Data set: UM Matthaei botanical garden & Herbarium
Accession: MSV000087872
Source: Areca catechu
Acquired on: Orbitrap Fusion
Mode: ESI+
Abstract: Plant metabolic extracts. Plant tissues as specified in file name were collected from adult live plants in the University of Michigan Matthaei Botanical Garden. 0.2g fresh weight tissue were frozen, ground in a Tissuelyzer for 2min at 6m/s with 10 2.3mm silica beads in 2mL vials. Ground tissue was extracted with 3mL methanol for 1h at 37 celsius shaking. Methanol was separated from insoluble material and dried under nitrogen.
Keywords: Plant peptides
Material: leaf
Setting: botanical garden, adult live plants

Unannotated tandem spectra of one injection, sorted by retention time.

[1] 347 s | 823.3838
138.8338, 2%; 177.0546, 3%; 190.0863, 100%; 226.8412, 3%; 326.8879, 3%; 384.1808, 36%; 414.8769, 3%; 423.1877, 3%; 436.3598, 3%; 440.2069, 29%; 540.6998, 4%; 723.2022, 3%; 784.6741, 4%

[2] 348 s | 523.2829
70.0658, 16%; 96.0812, 100%; 184.0733, 10%; 191.9022, 3%; 207.1012, 5%; 222.0165, 3%; 272.1282, 14%; 298.1438, 6%; 329.1858, 88%; 361.2007, 4%; 466.2233, 9%; 523.2805, 64%

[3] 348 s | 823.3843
69.9328, 3%; 133.0678, 4%; 190.0863, 100%; 260.1295, 8%; 384.1807, 33%; 388.0224, 4%; 440.2074, 24%; 602.9101, 5%; 704.2856, 4%; 770.9941, 4%

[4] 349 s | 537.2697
52.9394, 4%; 146.0487, 4%; 288.3116, 5%; 319.0883, 5%; 375.2140, 73%; 537.2670, 100%

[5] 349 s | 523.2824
53.9883, 2%; 54.9591, 2%; 70.0658, 19%; 96.0812, 100%; 165.8607, 3%; 184.0734, 11%; 207.1018, 4%; 272.1278, 14%; 311.1865, 2%; 329.1859, 87%; 361.1972, 6%; 394.1530, 3%; 466.2220, 10%; 523.2820, 60%

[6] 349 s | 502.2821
78.0568, 2%; 119.9837, 2%; 150.0915, 4%; 174.0915, 21%; 207.1014, 9%; 290.1748, 27%; 320.3997, 3%; 356.1846, 12%; 384.1801, 41%; 402.1910, 100%; 484.2692, 19%; 502.2808, 44%

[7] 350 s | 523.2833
70.0658, 20%; 96.0812, 100%; 109.8928, 3%; 171.0628, 3%; 184.0740, 14%; 207.0657, 4%; 257.7779, 3%; 272.1273, 14%; 298.1440, 7%; 329.1858, 90%; 361.1988, 13%; 466.2251, 9%; 521.2433, 3%; 523.2814, 58%

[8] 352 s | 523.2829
70.0659, 20%; 85.0231, 3%; 96.0812, 100%; 184.0727, 16%; 185.0778, 4%; 260.1282, 3%; 262.1438, 4%; 272.1276, 15%; 298.1438, 7%; 329.1858, 98%; 460.7662, 3%; 466.2225, 10%; 523.2812, 69%

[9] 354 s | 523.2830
70.0624, 3%; 70.0658, 21%; 96.0813, 100%; 170.1422, 3%; 184.0740, 17%; 185.0776, 5%; 194.9778, 3%; 207.0999, 4%; 254.9449, 3%; 272.1277, 12%; 298.1439, 6%; 329.1862, 81%; 466.2213, 8%; 523.2815, 59%

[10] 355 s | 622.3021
96.0814, 2%; 98.0973, 2%; 217.0872, 4%; 246.1136, 3%; 248.1282, 100%; 347.3180, 2%; 428.2071, 49%; 428.2627, 3%; 442.2227, 40%; 453.3815, 2%; 514.3244, 2%; 622.3018, 37%

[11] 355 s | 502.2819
142.9085, 2%; 150.0915, 3%; 174.0911, 3%; 195.0889, 4%; 207.1015, 11%; 234.1127, 7%; 235.0959, 2%; 236.1279, 4%; 356.1839, 4%; 366.1697, 3%; 367.3332, 2%; 384.1805, 93%; 402.1910, 100%; 502.2802, 51%

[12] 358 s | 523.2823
70.0660, 21%; 83.9473, 3%; 88.9405, 4%; 96.0813, 100%; 128.0292, 3%; 165.0931, 3%; 184.0733, 24%; 185.0767, 6%; 207.0654, 5%; 272.1281, 13%; 298.1437, 5%; 329.1861, 82%; 466.2217, 6%; 523.2839, 96%

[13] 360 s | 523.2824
68.8826, 3%; 70.0659, 18%; 96.0812, 100%; 184.0734, 41%; 185.0770, 10%; 207.0656, 7%; 272.1285, 10%; 298.1443, 6%; 329.1491, 6%; 329.1862, 91%; 381.2527, 3%; 466.2236, 9%; 491.9163, 4%; 523.2820, 73%

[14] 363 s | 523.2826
70.0659, 19%; 96.0813, 100%; 182.1273, 4%; 184.0733, 43%; 185.0770, 9%; 193.8179, 4%; 208.9618, 4%; 272.1282, 13%; 298.1434, 6%; 306.1261, 4%; 329.1859, 94%; 447.0117, 4%; 523.2818, 71%

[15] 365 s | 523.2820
65.0904, 3%; 70.0658, 16%; 96.0812, 100%; 184.0734, 49%; 185.0770, 9%; 190.1743, 3%; 272.1273, 11%; 298.1431, 8%; 329.1860, 86%; 466.2243, 5%; 486.8851, 3%; 523.2817, 58%

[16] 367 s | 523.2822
54.9977, 3%; 70.0659, 18%; 96.0812, 100%; 184.0733, 46%; 185.0768, 10%; 272.1280, 10%; 298.1435, 8%; 329.1856, 87%; 372.9378, 3%; 396.2914, 4%; 408.4237, 4%; 437.8720, 4%; 466.2225, 12%; 523.2809, 64%

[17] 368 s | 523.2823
70.0659, 15%; 96.0812, 94%; 184.0731, 64%; 185.0770, 20%; 235.9642, 4%; 272.1272, 14%; 295.1728, 4%; 298.1463, 6%; 310.2732, 4%; 329.1855, 100%; 330.9439, 4%; 457.6595, 4%; 466.2219, 9%; 523.2830, 63%

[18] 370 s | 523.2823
70.0658, 14%; 86.0971, 3%; 96.0812, 100%; 96.8708, 4%; 166.0334, 3%; 184.0732, 51%; 185.0767, 14%; 207.0651, 4%; 211.1850, 4%; 272.1288, 17%; 298.1436, 5%; 329.1856, 92%; 466.2243, 10%; 523.2817, 66%

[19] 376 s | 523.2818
70.0659, 18%; 86.0237, 4%; 96.0812, 100%; 184.0733, 76%; 185.0772, 14%; 207.0653, 8%; 207.1017, 5%; 252.3056, 5%; 272.1269, 21%; 298.1432, 6%; 329.1857, 98%; 466.2220, 9%; 471.4663, 4%; 523.2801, 60%

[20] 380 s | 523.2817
70.0659, 23%; 96.0812, 88%; 184.0735, 68%; 185.0771, 16%; 207.0672, 4%; 272.1289, 12%; 329.1857, 100%; 466.2247, 11%; 504.6525, 6%; 510.1138, 5%; 523.2797, 57%

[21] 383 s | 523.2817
70.0658, 23%; 77.0005, 4%; 96.0812, 92%; 184.0735, 53%; 185.0772, 13%; 191.2413, 4%; 272.1289, 12%; 289.9107, 4%; 298.1443, 7%; 329.1860, 100%; 444.1959, 4%; 466.2247, 7%; 511.7115, 5%; 523.2813, 64%

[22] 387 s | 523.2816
70.0659, 15%; 82.8688, 7%; 96.0813, 87%; 133.1523, 5%; 184.0732, 52%; 185.0776, 8%; 207.0651, 8%; 272.1275, 15%; 298.1430, 8%; 329.1858, 100%; 466.2244, 6%; 523.2806, 71%

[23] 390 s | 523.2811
51.9271, 4%; 70.0658, 16%; 84.9544, 4%; 96.0812, 81%; 137.0852, 4%; 184.0737, 27%; 185.0768, 10%; 209.9879, 4%; 272.1284, 16%; 321.3095, 4%; 329.1858, 100%; 466.2213, 9%; 523.2809, 57%

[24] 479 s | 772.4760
81.0705, 3%; 111.0443, 4%; 137.0597, 21%; 184.0734, 68%; 203.1795, 5%; 231.1744, 11%; 249.1848, 15%; 277.1799, 100%; 295.1904, 15%; 320.2220, 5%; 337.2735, 22%; 351.2165, 16%; 613.4463, 71%; 631.4564, 13%

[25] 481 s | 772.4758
86.0970, 4%; 111.0443, 4%; 137.0597, 20%; 184.0733, 100%; 185.0776, 3%; 231.1741, 9%; 249.1849, 16%; 277.1798, 88%; 295.1903, 14%; 320.2214, 5%; 337.2739, 21%; 351.2165, 13%; 613.4460, 65%; 631.4570, 13%
